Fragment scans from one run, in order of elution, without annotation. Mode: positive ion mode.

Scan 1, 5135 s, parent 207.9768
207.977, 9999; 166.087, 218; 190.159, 110; 188.847, 90; 131.823, 83

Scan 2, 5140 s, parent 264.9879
222.977, 9999; 264.988, 7509; 223.979, 7104; 224.979, 2727; 221.993, 937; 247.973, 323; 207.004, 289; 133.142, 197; 132.138, 135

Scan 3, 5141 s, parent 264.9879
132.075, 9999; 247.275, 9730; 133.144, 8837; 181.141, 2600; 149.138, 1300; 237.289, 1210; 204.195, 1208; 248.286, 1011; 191.231, 896; 177.187, 823

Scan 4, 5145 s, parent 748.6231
183.991, 9999; 730.699, 1384; 364.256, 1146; 607.557, 787; 731.601, 506; 663.474, 457; 385.291, 443; 625.700, 420; 688.922, 319; 690.717, 265

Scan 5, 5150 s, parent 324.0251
306.258, 9999; 305.341, 5224; 264.202, 5131; 265.056, 5102; 266.114, 2978; 281.130, 1599; 179.066, 1404; 268.165, 1339; 179.979, 1328; 279.200, 1218

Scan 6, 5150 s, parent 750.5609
184.074, 9999; 185.077, 2761; 626.579, 1345; 186.078, 1056; 387.290, 560; 184.931, 460; 410.293, 408; 483.043, 397; 177.079, 378; 259.857, 371

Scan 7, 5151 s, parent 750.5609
626.715, 9999; 732.653, 8095; 184.079, 7763; 390.332, 6410; 364.367, 4941; 185.077, 2290; 692.607, 2090; 665.187, 2062; 690.820, 2008; 627.736, 1833

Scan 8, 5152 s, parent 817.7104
183.973, 9999; 799.769, 2768; 184.987, 2047; 757.781, 1064; 185.983, 878; 758.605, 644; 800.688, 449; 634.774, 359; 733.208, 278; 631.445, 195

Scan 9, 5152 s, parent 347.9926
288.982, 9999; 207.970, 4598; 313.155, 3819; 181.056, 3600; 252.307, 3591; 103.852, 3537; 218.193, 3225

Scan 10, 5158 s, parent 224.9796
224.979, 9999; 166.958, 1027; 179.027, 459; 138.001, 345; 183.113, 190; 162.001, 138; 196.966, 136; 164.923, 106; 166.980, 88; 197.038, 66

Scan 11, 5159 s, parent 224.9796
207.127, 9999; 179.008, 9506; 183.999, 3518; 197.011, 2385; 189.140, 2096; 167.049, 1775; 147.054, 1395; 165.031, 1175; 181.101, 1012; 137.170, 956

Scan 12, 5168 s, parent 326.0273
265.972, 9999; 266.973, 4731; 308.353, 3335; 309.096, 1420; 183.089, 1180; 241.070, 620; 211.064, 580; 134.929, 513; 290.147, 497; 268.090, 435

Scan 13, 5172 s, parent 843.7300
183.970, 9999; 825.858, 3657; 784.017, 889; 785.661, 875; 184.889, 807; 784.809, 584; 587.781, 375; 601.731, 271; 697.516, 238; 758.882, 237

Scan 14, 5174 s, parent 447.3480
289.118, 9999; 141.053, 8276; 307.188, 3723; 85.062, 2215; 99.048, 1759; 148.948, 757; 430.967, 466; 429.363, 375; 167.033, 245; 83.108, 145

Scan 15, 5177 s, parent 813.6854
184.012, 9999; 795.911, 3154; 754.736, 1352; 755.691, 584; 795.297, 519; 728.599, 475; 778.273, 423; 689.755, 379; 753.741, 377; 753.079, 377

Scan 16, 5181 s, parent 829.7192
184.007, 9999; 811.857, 5288; 573.654, 1251; 769.726, 1215; 812.877, 1112; 771.639, 1045; 770.685, 640; 688.840, 623; 755.930, 523; 687.817, 460

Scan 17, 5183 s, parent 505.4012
487.547, 9999; 497.031, 6581; 445.372, 4077; 488.390, 3554; 447.344, 3200; 469.523, 1963; 422.437, 1869; 373.754, 1388; 431.456, 1233; 421.029, 1159

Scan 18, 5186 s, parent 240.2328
182.026, 9999; 181.088, 8246; 180.078, 5790; 222.211, 3630; 223.186, 1727; 208.250, 1171; 154.197, 878; 198.125, 816; 205.259, 682; 134.130, 557

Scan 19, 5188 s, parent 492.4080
447.341, 9999; 474.513, 9208; 475.380, 5864; 434.329, 4660; 432.133, 4135; 483.420, 3112; 270.204, 2451; 433.212, 2273; 407.006, 2265; 392.281, 1942

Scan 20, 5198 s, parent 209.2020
191.147, 9999; 148.968, 2873; 151.146, 1938; 168.076, 1256; 135.121, 1246; 100.053, 1213; 153.059, 1106; 182.217, 855; 152.014, 812; 167.041, 770

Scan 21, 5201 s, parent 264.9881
222.977, 9999; 264.988, 7148; 223.979, 6816; 224.979, 2715; 221.994, 797; 247.972, 267; 207.003, 219; 132.139, 166; 206.974, 122; 133.142, 119

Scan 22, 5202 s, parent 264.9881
133.067, 9999; 247.207, 9130; 132.124, 7104; 205.130, 2123; 134.161, 2064; 181.088, 1653; 149.098, 1337; 237.276, 1260; 151.045, 1023; 222.218, 823

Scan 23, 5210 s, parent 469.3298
329.215, 9999; 451.417, 7593; 452.462, 7088; 409.374, 3402; 330.253, 2319; 411.341, 1990; 427.229, 1225; 410.327, 1038; 461.372, 1012; 430.475, 827

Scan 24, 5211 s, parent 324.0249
264.988, 9999; 264.004, 4138; 222.977, 2929; 282.999, 140

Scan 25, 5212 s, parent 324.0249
306.267, 9999; 264.093, 9604; 265.069, 7074; 179.082, 2397; 266.043, 2387; 180.096, 2142; 305.133, 1999; 268.247, 1929; 222.114, 1644; 181.044, 1365

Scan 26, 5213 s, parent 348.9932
288.984, 9999; 236.015, 3650; 305.110, 2955; 129.033, 2766

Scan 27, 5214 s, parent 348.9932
331.230, 9999; 307.276, 2754; 289.234, 2378; 243.154, 1559; 179.077, 1538; 332.281, 1404; 321.178, 1389; 340.776, 1343; 303.244, 1328; 285.164, 1265

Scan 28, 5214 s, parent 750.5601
184.074, 9999; 185.078, 2038; 186.077, 1139; 619.971, 661; 626.588, 656; 475.925, 534; 465.785, 524; 347.738, 490; 387.961, 487; 594.889, 479

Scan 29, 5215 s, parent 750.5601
626.699, 9999; 184.014, 6552; 364.400, 6386; 390.387, 5688; 733.748, 4460; 732.756, 3742; 627.666, 3615; 387.403, 2403; 692.572, 2010; 609.763, 1443

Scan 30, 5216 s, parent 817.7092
184.014, 9999; 799.883, 2802; 184.995, 2320; 758.548, 735; 186.035, 695; 757.405, 558; 759.969, 350; 739.723, 234; 693.708, 222; 756.108, 215

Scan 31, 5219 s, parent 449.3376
431.341, 9999; 141.170, 7475; 291.233, 6738; 290.160, 6210; 391.124, 5014; 142.123, 4768; 389.269, 3034; 143.083, 1977; 413.418, 1963; 432.425, 1859

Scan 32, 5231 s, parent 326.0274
266.037, 9999; 267.033, 5571; 308.239, 4121; 309.279, 3061; 265.112, 1542; 284.158, 829; 262.968, 814; 280.212, 668; 289.341, 584; 224.255, 516

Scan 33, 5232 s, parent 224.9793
224.979, 9999; 166.958, 1215; 138.001, 400; 179.027, 249; 196.967, 243; 183.113, 224; 162.001, 138; 207.977, 96; 105.034, 89; 108.904, 89

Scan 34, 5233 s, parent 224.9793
178.982, 9999; 207.183, 6874; 184.042, 3300; 183.179, 2951; 151.080, 1766; 208.253, 1472; 123.019, 1228; 168.154, 1166; 137.109, 1069; 179.841, 886

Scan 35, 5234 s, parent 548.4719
530.680, 9999; 475.510, 7094; 531.542, 4838; 489.446, 4145; 540.238, 3842; 306.274, 2915; 418.356, 2269; 488.090, 1970; 529.922, 1876; 305.243, 1745

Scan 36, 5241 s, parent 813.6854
183.990, 9999; 795.795, 2854; 754.740, 1550; 753.846, 639; 689.737, 502; 755.608, 479; 728.440, 431; 753.033, 308; 557.836, 258; 690.710, 228

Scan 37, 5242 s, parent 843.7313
183.937, 9999; 825.779, 3088; 785.562, 1023; 784.462, 402; 783.404, 374; 826.661, 355; 587.402, 291; 573.475, 284; 559.550, 277; 184.956, 274

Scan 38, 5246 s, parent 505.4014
487.461, 9999; 496.934, 7841; 447.330, 4470; 445.265, 3352; 488.536, 2827; 463.373, 1219; 461.413, 1191; 162.209, 1162; 369.257, 1122; 462.350, 982

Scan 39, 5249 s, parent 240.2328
181.052, 9999; 181.931, 4348; 180.132, 4148; 223.047, 3674; 222.170, 2411; 198.045, 1510; 196.060, 1157; 199.955, 978; 100.032, 965; 198.991, 929

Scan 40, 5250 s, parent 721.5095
703.822, 9999; 184.089, 7284; 597.673, 3549; 704.968, 3481; 660.873, 3271; 661.864, 2671; 702.957, 2373; 685.964, 2051; 705.732, 1938; 686.961, 1660

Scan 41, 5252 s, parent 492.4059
474.432, 9999; 475.486, 6533; 447.519, 5600; 434.430, 2776; 432.398, 2641; 483.987, 1255; 433.515, 1053; 192.127, 901; 411.379, 881; 418.356, 852

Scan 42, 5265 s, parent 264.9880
222.977, 9999; 223.979, 7035; 264.987, 7026; 224.979, 2871; 221.993, 752; 247.972, 265; 207.004, 225; 132.139, 197; 133.142, 165; 207.977, 119

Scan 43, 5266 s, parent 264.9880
133.103, 9999; 247.208, 9706; 132.096, 8188; 134.128, 2946; 248.088, 1611; 207.154, 1604; 149.051, 1599; 237.254, 1444; 151.058, 1307; 191.146, 1174

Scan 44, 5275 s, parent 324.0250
306.222, 9999; 264.110, 9579; 265.066, 7616; 307.187, 5126; 305.349, 4353; 179.052, 3457; 281.175, 2123; 179.959, 2110; 263.195, 1769; 281.833, 1391

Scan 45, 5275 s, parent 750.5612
184.074, 9999; 185.077, 2512; 626.586, 1272; 186.078, 1022; 373.661, 587; 657.779, 529; 136.955, 463; 657.271, 451; 594.973, 423; 156.871, 417

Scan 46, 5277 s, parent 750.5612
626.674, 9999; 390.315, 7114; 184.067, 6132; 732.771, 4516; 733.727, 4079; 364.283, 3994; 691.042, 3393; 665.596, 3274; 387.340, 3088; 627.729, 2885

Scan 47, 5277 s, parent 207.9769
207.977, 9999; 148.112, 198; 166.087, 178; 190.160, 162; 190.123, 153; 191.118, 85; 159.966, 84; 95.910, 78

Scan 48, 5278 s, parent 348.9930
288.984, 9999; 160.070, 4330; 201.214, 3776; 179.028, 3574; 287.205, 2965; 116.924, 2958; 212.249, 2772

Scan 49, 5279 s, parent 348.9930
331.343, 9999; 123.056, 3059; 291.259, 2668; 289.331, 2074; 99.074, 1975; 332.017, 1968; 320.369, 1798; 151.127, 1616; 340.272, 1588; 299.109, 1553

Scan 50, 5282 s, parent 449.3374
431.467, 9999; 291.230, 3835; 290.242, 3603; 141.065, 3586; 391.395, 3513; 142.120, 3051; 99.022, 2389; 389.425, 2306; 289.347, 1726; 433.246, 1708

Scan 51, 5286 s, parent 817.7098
183.995, 9999; 799.822, 1968; 185.063, 1853; 186.084, 1144; 800.571, 801; 686.691, 526; 685.700, 462; 799.201, 438; 757.599, 366; 759.766, 351

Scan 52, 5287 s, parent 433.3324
289.071, 9999; 320.893, 8241; 127.031, 7992; 141.070, 6752; 275.123, 5766; 416.302, 5659; 322.920, 5327; 307.219, 4018; 425.133, 3769; 85.027, 3357

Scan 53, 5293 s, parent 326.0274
265.949, 9999; 308.282, 3054; 266.970, 2387; 289.322, 958; 240.883, 778; 298.237, 618; 309.257, 612; 252.162, 595; 281.213, 520; 226.237, 453

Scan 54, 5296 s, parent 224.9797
224.979, 9999; 166.958, 1396; 179.027, 459; 138.001, 300; 183.113, 184; 162.001, 141; 196.967, 96; 197.038, 87; 184.969, 74; 166.980, 73

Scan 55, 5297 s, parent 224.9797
207.184, 9999; 179.148, 7031; 183.998, 3398; 183.116, 2973; 165.033, 2264; 137.129, 1968; 189.198, 1681; 153.182, 1177; 206.164, 1034; 141.124, 1014

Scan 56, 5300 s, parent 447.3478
289.118, 9999; 141.073, 8734; 307.201, 3982; 85.046, 2785; 99.024, 1896; 148.955, 803; 429.353, 448; 431.179, 279; 287.203, 212; 387.244, 147

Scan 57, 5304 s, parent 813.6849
184.010, 9999; 795.737, 3647; 754.682, 1478; 753.666, 987; 728.656, 640; 755.575, 516; 557.537, 495; 729.512, 376; 630.613, 355; 796.746, 334

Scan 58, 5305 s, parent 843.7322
183.955, 9999; 825.831, 3867; 798.222, 1053; 785.628, 997; 783.562, 464; 784.757, 464; 758.623, 413; 573.557, 402; 658.545, 383; 826.735, 347

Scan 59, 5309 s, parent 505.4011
487.541, 9999; 488.405, 2783; 496.962, 2453; 447.349, 1276; 417.347, 799; 255.122, 716; 210.142, 674; 283.192, 654; 251.214, 593; 391.171, 572

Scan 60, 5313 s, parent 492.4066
475.349, 9999; 447.419, 9394; 474.411, 9379; 434.370, 4902; 433.107, 4865; 432.287, 4863; 473.706, 3015; 406.845, 2705; 476.006, 2680; 456.548, 2044

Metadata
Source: Homo sapiens
MS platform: LTQ Orbitrap Velos
Sample: method: lipidomics LC-MS/MS, positive mode, HSS T3, LTQ Orbitrap Velos; treatment: mock infection (no virus); time: 36 h; material: primary lung fibroblasts
Project: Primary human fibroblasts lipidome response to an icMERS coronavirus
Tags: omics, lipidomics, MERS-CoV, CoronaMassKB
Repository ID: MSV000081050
